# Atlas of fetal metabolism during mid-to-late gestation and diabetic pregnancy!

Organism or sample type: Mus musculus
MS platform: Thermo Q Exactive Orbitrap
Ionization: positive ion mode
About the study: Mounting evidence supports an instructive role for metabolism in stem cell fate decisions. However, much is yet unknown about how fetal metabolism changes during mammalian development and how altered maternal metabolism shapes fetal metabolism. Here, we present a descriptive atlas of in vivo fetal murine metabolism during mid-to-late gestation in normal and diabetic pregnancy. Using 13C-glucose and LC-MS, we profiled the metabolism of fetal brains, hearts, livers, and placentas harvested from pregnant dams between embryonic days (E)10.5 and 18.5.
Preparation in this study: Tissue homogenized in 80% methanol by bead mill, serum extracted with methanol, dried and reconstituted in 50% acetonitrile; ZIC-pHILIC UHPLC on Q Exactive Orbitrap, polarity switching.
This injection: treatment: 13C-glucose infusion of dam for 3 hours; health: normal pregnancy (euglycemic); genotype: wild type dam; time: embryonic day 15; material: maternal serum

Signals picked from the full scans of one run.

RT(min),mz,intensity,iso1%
11.19,451.005,7.0e3,-
11.25,189.134,2.5e5,7
11.31,161.149,3.6e4,-
11.37,161.073,6.2e4,-
11.37,161.107,6.1e4,8
11.37,161.121,4.7e4,-
11.37,161.122,4.0e4,-
11.37,375.136,2.7e4,32
11.37,161.100,2.0e4,-
11.37,161.137,1.7e4,-
11.37,196.117,1.4e4,-
11.37,161.157,1.2e4,-
11.37,188.139,1.1e4,-
11.37,397.118,7.3e3,-
11.37,171.088,6.7e3,-
11.43,183.110,2.8e5,8
11.43,205.092,9.0e4,-
11.43,130.086,8.5e4,-
11.43,372.215,6.5e4,14
11.43,281.086,6.2e4,-
11.43,162.125,5.6e4,-
11.43,144.102,3.3e4,-
11.43,303.068,2.8e4,-
11.43,205.118,1.7e4,-
11.43,199.084,1.5e4,-
11.43,116.107,1.2e4,-
11.43,245.084,1.2e4,-
11.43,359.063,1.1e4,-
11.43,221.066,9.0e3,-
11.43,194.138,8.0e3,-
11.43,164.136,7.2e3,-
11.43,157.170,7.1e3,-
11.43,171.172,6.9e3,-
11.43,201.112,5.1e3,-
11.43,200.128,5.0e3,-
11.43,189.123,4.6e3,-
11.43,150.076,4.6e3,-
11.43,166.097,4.5e3,-
11.43,174.148,4.5e3,-
11.43,204.159,4.0e3,-
11.43,149.059,3.9e3,-
11.49,115.095,5.4e3,-
11.49,216.066,5.0e3,-
11.49,183.138,5.0e3,-
11.49,201.123,4.9e3,-
11.49,154.086,4.8e3,-
11.49,138.055,4.7e3,-
11.49,284.294,4.5e3,-
11.49,331.001,4.4e3,-
11.49,122.096,4.0e3,-
11.49,180.101,4.0e3,-
11.49,536.163,3.9e3,-
11.55,342.169,5.6e3,-
11.55,236.112,4.9e3,-
11.55,171.120,4.6e3,-
11.55,163.075,4.5e3,-
11.55,177.102,4.4e3,-
11.55,315.157,4.3e3,-
11.55,241.085,4.2e3,-
11.60,250.037,7.3e4,16
11.60,193.094,3.3e4,-
11.60,319.160,2.7e4,-
11.60,198.943,2.3e4,-
11.60,272.019,2.1e4,-
11.60,240.924,1.6e4,-
11.60,203.150,1.5e4,-
11.60,261.120,1.5e4,-
11.60,262.906,1.4e4,-
11.60,212.086,1.2e4,-
11.60,300.891,1.1e4,-
11.60,236.072,1.0e4,-
11.60,380.893,9.4e3,-
11.60,391.959,8.7e3,-
11.60,142.938,8.2e3,-
11.60,410.030,8.1e3,-
11.60,202.068,6.8e3,-
11.60,353.025,6.4e3,-
11.60,212.032,6.3e3,-
11.60,177.054,5.9e3,-
11.60,346.981,5.9e3,-
11.60,274.993,5.8e3,-
11.60,492.987,5.0e3,-
11.60,250.993,4.9e3,-
11.60,198.148,4.7e3,-
11.60,219.983,4.5e3,-
11.60,196.080,4.4e3,-
11.60,300.200,4.3e3,-
11.60,271.226,3.9e3,-
11.60,288.195,3.8e3,-
11.60,78.956,3.8e3,-
11.67,142.948,1.3e5,-
11.67,164.930,5.2e4,-
11.67,128.953,4.7e4,-
11.67,220.925,3.4e4,-
11.67,158.922,1.8e4,-
11.67,256.058,1.7e4,-
11.67,168.946,1.6e4,-
11.67,354.035,1.3e4,-
11.67,160.108,1.2e4,-
11.67,297.960,1.2e4,-
11.67,197.016,1.1e4,-
11.67,396.915,1.1e4,-
11.67,180.903,1.1e4,-
11.67,313.982,9.4e3,-
11.67,375.937,8.3e3,-
11.67,302.916,8.3e3,-
11.67,402.875,8.2e3,-
11.67,209.068,6.7e3,-
11.67,212.116,6.6e3,-
11.67,166.975,6.0e3,-
11.67,183.974,5.9e3,-
11.67,273.959,5.8e3,-
11.67,351.936,5.7e3,-
11.67,132.113,5.7e3,-
11.67,236.899,5.7e3,-
11.67,276.920,5.6e3,-
11.67,184.920,5.5e3,-
11.67,186.112,5.3e3,-
11.67,320.926,5.1e3,-
11.67,81.017,4.7e3,-
11.67,226.097,4.0e3,-
11.72,144.927,2.5e4,-
11.72,400.886,1.1e4,-
11.72,322.909,1.0e4,-
11.72,242.907,9.9e3,-
11.72,186.912,7.8e3,-
11.72,318.938,6.7e3,-
11.72,198.000,6.6e3,-
11.72,324.898,6.4e3,-
11.72,244.932,6.2e3,-
11.72,238.091,5.9e3,-
11.72,218.138,5.6e3,-
11.72,246.921,5.4e3,-
11.72,144.138,5.1e3,-
11.78,154.049,8.1e3,-
11.78,137.025,6.3e3,-
11.78,307.076,5.6e3,-
11.84,325.159,3.5e4,-
11.84,487.212,1.1e4,-
11.90,84.081,5.0e4,-
11.90,347.141,9.2e3,-
11.96,260.171,7.3e4,-
11.96,284.196,5.9e4,-
11.96,212.063,1.8e4,-
11.96,428.274,1.4e4,-
11.96,167.081,1.4e4,-
12.02,257.152,1.7e5,13
12.02,289.052,5.4e4,-
12.02,361.120,4.7e4,-
12.02,505.268,2.4e4,-
12.02,457.139,2.0e4,-
12.07,147.095,4.5e5,14
12.07,147.097,2.0e5,-
12.07,246.180,1.9e5,15
12.07,147.089,1.7e5,-
12.07,147.122,1.3e5,-
12.07,267.071,8.7e4,-
12.07,413.175,6.1e4,-
12.07,130.048,5.1e4,-
12.07,130.081,4.6e4,-
12.07,130.125,4.3e4,-
12.07,463.280,4.0e4,-
12.07,204.134,4.0e4,-
12.07,331.172,3.6e4,-
12.07,130.071,3.6e4,-
12.07,212.083,3.5e4,-
12.07,380.181,2.7e4,-
12.07,212.178,2.6e4,-
12.07,293.353,2.0e4,-
12.07,255.097,1.9e4,-
12.07,171.099,1.9e4,-
12.07,311.034,1.7e4,-
12.07,335.185,1.7e4,-
12.07,153.127,1.7e4,-
12.07,431.010,1.7e4,-
12.07,673.226,1.7e4,-
12.13,129.102,4.3e5,9
12.13,191.076,4.2e5,6
12.13,337.181,3.2e5,13
12.13,185.068,3.0e5,7
12.13,359.163,1.0e5,-
12.13,609.385,8.3e4,-
12.13,475.168,7.2e4,-
12.13,435.157,6.6e4,-
12.13,112.076,5.6e4,-
12.13,74.024,5.6e4,-
12.13,483.286,5.5e4,-
12.13,631.367,5.2e4,-
12.13,212.128,4.8e4,-
12.13,131.083,4.8e4,-
12.13,214.099,4.3e4,-
12.13,340.189,3.8e4,-
12.13,101.107,3.8e4,-
12.13,397.190,3.0e4,-
12.13,555.134,2.8e4,-
12.13,493.178,2.7e4,-
12.13,111.092,2.2e4,-
12.13,515.160,2.1e4,-
12.13,107.070,2.1e4,-
12.13,225.089,1.5e4,-
12.13,385.243,1.5e4,-
12.13,615.118,1.3e4,-
12.18,147.124,2.2e5,-
12.18,174.123,1.3e5,-
12.18,293.160,3.3e4,-
12.18,447.032,3.1e4,-
12.18,391.184,2.8e4,-
12.18,207.091,2.8e4,-
12.18,317.217,2.8e4,-
12.18,561.256,2.4e4,-
12.18,375.137,2.4e4,-
12.18,527.249,2.4e4,-
12.18,351.044,2.0e4,-
12.18,170.091,2.0e4,-
12.18,353.155,1.9e4,-
12.18,474.171,1.9e4,-
12.18,362.124,1.7e4,-
12.18,279.101,1.6e4,-
12.18,501.164,1.5e4,-
12.23,147.134,2.9e5,-
12.23,147.098,1.3e5,-
12.23,207.050,5.8e4,-
12.23,413.163,3.5e4,-
12.23,128.070,2.2e4,-
12.29,147.065,4.7e5,-
12.29,369.055,3.9e4,-
12.29,173.109,3.5e4,-
12.29,347.073,2.9e4,-
12.29,345.048,2.0e4,-
12.29,285.068,1.5e4,-
12.34,104.071,2.9e5,-
12.34,469.014,1.9e4,-
12.34,402.163,1.9e4,-
12.40,231.069,3.3e4,-
12.46,70.065,3.3e4,-
12.46,180.159,2.8e4,-
12.46,144.102,1.5e4,-
12.51,175.133,1.0e5,-
12.51,365.187,4.0e4,-
12.51,212.176,3.4e4,-
12.51,228.232,1.7e4,-
12.51,132.065,1.5e4,-
12.51,142.086,1.5e4,-
12.51,190.049,1.4e4,-
12.51,192.167,1.2e4,-
12.51,280.161,1.2e4,-
12.51,193.133,1.1e4,-
12.57,175.179,4.6e5,8
12.57,175.086,1.1e5,16
12.57,175.106,7.9e4,-
12.57,343.205,5.7e4,-
12.57,144.982,4.3e4,-
12.57,186.148,2.6e4,-
12.57,177.112,2.1e4,-
12.57,158.081,1.9e4,-
12.57,162.076,1.9e4,-
12.57,87.079,1.6e4,-
12.57,137.132,1.6e4,-
12.57,178.035,1.6e4,-
12.57,141.091,1.6e4,-
12.57,432.236,1.4e4,-
12.57,174.934,1.4e4,-
12.57,157.122,1.4e4,-
12.57,174.127,1.1e4,-
12.57,401.246,1.1e4,-
12.57,168.068,1.0e4,-
12.62,386.205,4.8e5,16
12.62,175.092,4.6e5,8
12.62,371.211,4.3e5,16
12.62,175.110,3.6e5,-
12.62,175.112,3.4e5,-
12.62,175.126,3.1e5,-
12.62,158.092,2.1e5,9
12.62,219.108,2.1e5,12
12.62,175.125,2.0e5,-
12.62,175.108,1.4e5,-
12.62,175.129,1.3e5,-
12.62,175.150,1.1e5,-
12.62,523.340,1.1e5,-
12.62,213.074,8.5e4,-
12.62,175.131,8.4e4,-
12.62,70.065,8.2e4,-
12.62,393.193,8.1e4,-
12.62,545.322,8.1e4,-
12.62,295.077,7.5e4,-
12.62,130.097,5.9e4,-
12.62,177.119,4.6e4,-
12.62,179.063,3.1e4,-
12.62,469.188,2.6e4,-
12.62,304.247,2.4e4,-
12.62,198.097,2.4e4,-
12.62,368.195,2.3e4,-
12.62,391.051,2.3e4,-
12.62,447.206,2.1e4,-
12.62,212.086,2.1e4,-
12.62,195.087,1.9e4,-
12.62,313.074,1.7e4,-
12.62,200.118,1.6e4,-
12.62,130.050,1.6e4,-
12.62,389.126,1.4e4,-
12.62,166.086,1.0e4,-
12.68,175.059,4.0e5,11
12.68,175.181,3.9e5,10
12.68,219.082,2.3e5,8
12.68,175.138,6.2e4,-
12.68,179.090,4.2e4,-
12.68,201.115,4.0e4,-
12.68,235.056,3.9e4,-
12.68,317.058,3.3e4,-
12.68,212.178,3.3e4,-
12.68,408.187,3.1e4,-
12.68,253.095,2.6e4,-
12.68,213.093,2.5e4,-
12.68,235.097,2.1e4,-
12.68,475.037,2.1e4,-
12.68,223.096,2.0e4,-
12.68,157.108,1.8e4,-
12.68,252.143,1.7e4,-
12.68,215.163,1.7e4,-
12.68,375.079,1.6e4,-
12.68,379.050,1.6e4,-
12.68,185.117,1.1e4,-
12.68,196.080,1.0e4,-
12.73,175.095,3.9e5,9
12.73,175.146,2.3e5,21
12.73,212.105,3.1e4,-
12.73,135.066,2.4e4,-
12.73,154.044,2.3e4,-
12.73,259.075,2.1e4,-
12.73,168.123,1.5e4,-
12.73,325.142,1.1e4,-
12.79,243.137,1.8e4,-
12.85,160.096,1.9e4,-
12.85,277.198,1.2e4,-
12.90,212.015,3.9e4,-
12.90,217.179,2.4e4,-
12.90,213.159,1.4e4,-
12.90,204.122,1.2e4,-
12.90,231.068,1.1e4,-
12.90,161.128,1.1e4,-
12.90,194.138,1.1e4,-
12.90,201.159,1.1e4,-
12.90,248.169,9.5e3,-
12.90,202.143,8.5e3,-
12.90,253.179,7.9e3,-
12.97,189.097,2.8e4,-
12.97,280.934,8.8e3,-
12.97,177.148,8.2e3,-
13.02,189.108,9.0e4,-
13.02,189.125,8.6e4,-
13.02,233.098,4.7e4,-
13.02,189.122,3.6e4,-
13.02,189.115,2.7e4,-
13.02,169.122,2.5e4,-
13.02,309.092,2.5e4,-
13.02,189.155,2.3e4,-
13.02,172.107,2.1e4,-
13.02,173.136,1.0e4,-
13.02,191.127,8.3e3,-
13.02,114.055,8.3e3,-
13.02,447.345,8.2e3,-
13.02,421.320,7.8e3,-
13.02,200.183,7.2e3,-
13.08,211.116,1.9e5,11
13.08,190.131,1.6e5,-
13.08,144.113,7.6e4,-
13.08,400.221,5.4e4,-
13.08,199.169,2.7e4,-
13.08,233.124,2.5e4,-
13.08,146.081,1.7e4,-
13.08,170.117,1.5e4,-
13.08,139.111,1.0e4,-
13.08,324.898,1.0e4,-
13.08,157.097,8.7e3,-
13.08,148.096,8.3e3,-
13.08,392.286,6.7e3,-
13.13,189.204,8.6e4,-
13.13,189.063,3.8e4,-
13.13,391.959,2.6e4,-
13.13,210.060,2.4e4,-
13.13,146.980,2.1e4,-
13.13,198.943,1.5e4,-
13.13,257.168,9.0e3,-
13.13,238.179,8.2e3,-
13.13,365.205,7.2e3,-
13.13,129.066,7.2e3,-
13.13,236.112,7.0e3,-
13.13,300.200,6.8e3,-
13.13,312.986,6.6e3,-
13.13,229.154,6.5e3,-
13.19,212.063,3.1e4,-
13.19,318.938,2.1e4,-
13.19,380.893,9.9e3,-
13.19,395.918,8.0e3,-
13.19,212.078,7.8e3,-
13.19,320.926,6.9e3,-
13.25,313.982,2.5e4,-
13.25,244.932,1.5e4,-
13.25,295.972,1.0e4,-
13.25,300.927,9.1e3,-
